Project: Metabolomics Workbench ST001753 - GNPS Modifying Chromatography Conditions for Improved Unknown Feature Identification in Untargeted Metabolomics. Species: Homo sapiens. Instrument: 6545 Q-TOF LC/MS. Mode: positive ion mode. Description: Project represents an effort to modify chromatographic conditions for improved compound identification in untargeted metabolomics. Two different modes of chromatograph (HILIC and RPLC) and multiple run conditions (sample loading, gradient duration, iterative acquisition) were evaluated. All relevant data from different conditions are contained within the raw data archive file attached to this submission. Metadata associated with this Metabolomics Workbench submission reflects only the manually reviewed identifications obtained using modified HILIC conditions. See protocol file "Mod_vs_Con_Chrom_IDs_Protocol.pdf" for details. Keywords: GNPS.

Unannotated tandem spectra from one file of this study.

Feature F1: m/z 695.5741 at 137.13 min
46.0663:14%;88.1140:7%;100.1141:6%;136.1201:12%;136.1666:1%;210.9034:3%;282.2753:6%;327.2238:9%;360.2999:4%;369.3522:2%;414.8667:4%;423.9596:2%;463.1986:1%;490.9473:6%;506.0469:5%;507.0477:7%;545.0746:2%;559.1696:2%;601.1147:2%;627.9780:1%;631.7775:3%;664.4310:1%;678.5953:5%;695.5718:100%

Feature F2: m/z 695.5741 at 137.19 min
47.0676:7%;100.1099:4%;200.9502:4%;226.9493:5%;277.1418:3%;327.2279:21%;328.1571:2%;328.7238:3%;335.1293:4%;354.9001:4%;362.9179:3%;499.8290:1%;526.7885:2%;563.3343:1%;597.9228:10%;603.1152:3%;607.3806:2%;675.2684:7%;695.5741:100%

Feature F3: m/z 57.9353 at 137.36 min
42.0344:34%;43.0426:15%;44.0504:2%;57.9353:100%

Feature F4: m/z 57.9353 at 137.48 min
42.0341:13%;43.0423:15%;56.0500:8%;57.9352:100%

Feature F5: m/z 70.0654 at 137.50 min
42.0338:100%;42.0598:5%;44.5076:5%;54.0334:18%;70.0658:20%

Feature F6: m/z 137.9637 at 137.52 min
54.0334:100%;77.0397:37%;84.0818:100%;84.1115:8%

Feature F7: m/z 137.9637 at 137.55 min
56.0507:94%;59.0495:40%;64.9777:30%;81.9357:31%;82.0673:100%;96.8933:18%

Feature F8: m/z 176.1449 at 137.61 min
44.0495:38%;61.9278:11%;72.0794:100%;98.0768:9%;100.1112:40%;102.9533:11%;103.0551:21%;106.0695:8%;116.0870:4%;118.1211:15%;120.0622:29%;133.0553:13%;147.8869:32%;176.1414:41%

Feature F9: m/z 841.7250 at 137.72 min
90.9759:11%;226.9434:5%;243.9343:2%;275.1958:3%;336.9272:4%;356.9039:1%;362.9190:2%;382.8471:1%;472.9047:4%;498.9032:3%;501.8289:3%;542.7866:4%;559.4750:6%;566.8887:3%;569.4374:7%;600.5005:2%;613.5112:1%;628.8936:1%;637.7723:3%;699.6819:3%;707.3474:2%;719.9329:4%;739.6335:1%;762.3050:1%;841.7225:100%

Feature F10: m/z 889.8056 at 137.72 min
55.0530:3%;57.0702:10%;226.9553:13%;313.2693:11%;414.8630:2%;509.8802:2%;528.8331:1%;550.8451:5%;578.5100:10%;618.8665:4%;628.5276:3%;629.5448:3%;659.7206:10%;671.5555:4%;744.4480:21%;748.4036:7%;762.5853:5%;795.5181:2%;820.8329:3%;822.5674:4%;831.8806:6%;857.0110:1%;889.8037:100%

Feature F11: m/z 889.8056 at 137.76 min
158.9590:5%;200.9514:2%;241.1302:4%;269.2218:3%;329.2042:14%;329.2537:1%;534.8784:4%;549.4689:3%;551.8915:2%;566.0522:2%;577.5113:6%;578.5266:8%;601.4637:6%;602.5175:6%;617.5049:10%;618.8250:5%;663.7369:4%;685.9203:8%;702.8569:12%;707.7347:2%;797.1438:3%;857.6342:2%;858.3854:2%;889.7979:100%

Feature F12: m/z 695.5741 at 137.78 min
46.0662:11%;293.2084:1%;327.2239:20%;357.1429:4%;362.2694:5%;384.1953:1%;405.1963:2%;472.1277:1%;490.7792:1%;490.8558:7%;491.8230:2%;519.8834:1%;539.2090:3%;539.9144:1%;559.8174:3%;626.9511:1%;695.5726:100%

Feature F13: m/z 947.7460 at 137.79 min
90.0910:13%;90.9757:3%;603.5317:8%;879.7375:100%;880.7440:24%

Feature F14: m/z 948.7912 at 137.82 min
90.0893:7%;90.9757:7%;108.0989:5%;121.0997:7%;153.1253:4%;265.2534:3%;269.2225:4%;311.2240:4%;507.4154:5%;540.8834:4%;598.7891:3%;603.5323:36%;604.5320:9%;608.8585:7%;647.4905:6%;651.5402:6%;764.6339:4%;806.5245:5%;880.7466:100%;880.9897:3%;881.7487:11%;925.9688:4%;931.7789:6%;948.7880:35%

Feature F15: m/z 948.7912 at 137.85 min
81.0693:5%;109.0995:3%;119.0848:3%;177.1263:3%;201.1205:3%;201.1590:6%;226.9478:4%;267.2644:5%;311.2300:12%;517.4214:5%;540.8763:4%;584.8320:4%;603.5366:29%;625.5051:4%;647.4958:15%;648.5018:3%;651.5393:7%;697.0119:5%;831.1744:3%;880.7448:100%;881.7446:17%;916.5429:7%;932.7634:5%;948.7957:31%

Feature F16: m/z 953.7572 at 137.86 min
46.0658:37%;47.0683:5%;97.0995:2%;106.0836:2%;158.9592:2%;218.9152:2%;219.1224:6%;226.9494:6%;388.8716:3%;621.4249:2%;669.4789:2%;748.7957:2%;842.6208:2%;953.7546:100%

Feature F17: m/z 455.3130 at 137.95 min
90.9746:5%;119.0861:3%;189.0369:6%;218.8107:1%;229.2321:2%;262.8641:2%;307.8135:1%;309.9455:4%;317.0052:9%;318.9945:7%;319.7953:13%;362.8451:1%;364.7846:15%;365.7927:11%;366.1643:2%;380.7866:3%;380.8679:1%;387.1771:1%;405.7758:3%;410.7661:2%;423.2102:5%;455.3130:100%

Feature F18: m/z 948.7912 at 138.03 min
69.0704:6%;81.0711:5%;189.1618:5%;201.1655:4%;203.1757:5%;213.1582:4%;226.9435:4%;227.1727:4%;245.2247:9%;301.2484:5%;312.2367:4%;472.8982:5%;485.3665:7%;540.8740:5%;603.5326:25%;608.8744:3%;647.5016:11%;651.5283:4%;719.7123:3%;725.5373:6%;744.8506:6%;813.5099:3%;880.6203:4%;880.7424:100%;881.7398:18%;948.8008:19%

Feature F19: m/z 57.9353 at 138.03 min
41.0384:1%;42.0348:13%;43.0419:12%;44.0489:4%;56.0503:2%;57.9357:100%

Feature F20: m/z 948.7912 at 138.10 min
88.0474:4%;90.0900:4%;111.0823:8%;131.0842:10%;145.0979:5%;157.0970:5%;183.1142:6%;219.9169:6%;271.2427:8%;311.2310:6%;322.8565:5%;472.8412:7%;540.8774:7%;573.4678:6%;603.5313:76%;604.5385:16%;608.8262:10%;608.8692:17%;625.5045:4%;626.5022:4%;627.7001:4%;647.4996:18%;649.5198:6%;651.5264:9%;676.8624:5%;676.8918:4%;734.7751:4%;744.7260:7%;744.8684:5%;830.4816:5%;880.7440:100%;881.6035:5%;881.7296:7%;882.3947:4%;931.7788:7%;948.7975:54%

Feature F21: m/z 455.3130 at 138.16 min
64.9773:4%;90.9763:10%;119.0853:18%;119.1192:2%;179.0641:4%;187.0376:5%;189.0175:1%;202.8642:3%;227.1998:8%;228.1514:3%;237.9968:3%;240.9609:3%;246.8062:6%;273.7956:1%;274.7988:11%;297.1345:8%;315.1575:15%;315.2114:1%;318.7930:7%;319.7950:5%;323.1477:2%;337.8039:3%;346.7915:6%;364.7891:2%;378.7076:1%;379.7876:6%;387.7900:1%;394.8392:3%;409.7860:15%;455.3129:100%

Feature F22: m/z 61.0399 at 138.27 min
43.0291:79%;44.0135:9%;44.0505:53%;45.0534:100%;46.0532:40%

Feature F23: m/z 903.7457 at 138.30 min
46.0658:100%;47.0683:3%;903.7415:91%

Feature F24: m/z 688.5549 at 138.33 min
222.0849:21%;276.1607:10%;280.8799:4%;318.2172:5%;320.2492:4%;343.0055:22%;344.0243:6%;369.3398:15%;414.8577:9%;416.8706:19%;431.0799:14%;447.1044:4%;449.8698:4%;479.8993:6%;484.8839:11%;497.2437:6%;497.9019:3%;515.3740:11%;559.3030:9%;586.3961:12%;589.2615:4%;642.4263:41%;642.5120:3%;642.5511:2%;671.1495:13%;673.8202:9%;688.5633:100%

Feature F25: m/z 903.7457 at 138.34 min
46.0658:100%;47.0688:8%;903.7405:82%

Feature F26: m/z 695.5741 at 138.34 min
46.0655:14%;47.0607:2%;64.9774:2%;135.1118:2%;200.9489:1%;201.9543:2%;226.9493:2%;327.2244:24%;327.6647:2%;328.2228:4%;339.2877:3%;409.2613:1%;424.8955:1%;478.3542:6%;514.7892:1%;559.8083:3%;559.9655:1%;597.4724:1%;695.5734:100%

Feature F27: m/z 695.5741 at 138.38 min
46.0660:13%;47.0700:1%;119.0511:2%;142.9376:2%;149.1262:2%;327.2254:19%;328.2199:1%;345.1183:2%;392.8682:3%;441.2832:3%;543.7883:2%;559.0131:3%;575.4913:1%;622.9510:1%;655.1409:2%;662.5391:3%;664.4553:2%;695.5735:100%

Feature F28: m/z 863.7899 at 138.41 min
226.9485:11%;388.2885:14%;456.8670:6%;550.4740:16%;563.5148:37%;564.2708:5%;564.4470:12%;564.5049:100%;565.5076:29%;566.5242:33%;575.4835:13%;576.4962:4%;576.5197:10%;577.5060:4%;578.0383:5%;578.5195:8%;589.5054:7%;590.5151:19%;591.5309:43%;591.6205:4%;592.5358:25%;603.5314:33%;604.0425:3%;604.5314:24%;659.0170:22%;681.7806:5%;710.6365:4%;717.4137:15%;727.8035:5%;795.1987:8%;796.5654:5%;813.6656:4%;815.9217:18%;828.7618:9%;846.7618:14%;863.7893:59%

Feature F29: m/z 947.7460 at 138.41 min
88.1129:6%;90.0921:18%;91.0925:4%;121.0507:6%;226.9475:5%;301.2466:3%;311.2311:4%;603.5278:20%;647.8423:4%;676.9142:3%;744.8277:4%;749.6321:4%;879.7393:100%;880.7359:19%;947.7323:22%

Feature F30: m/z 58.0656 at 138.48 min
42.0340:89%;43.0421:35%;56.0497:26%;58.0657:100%
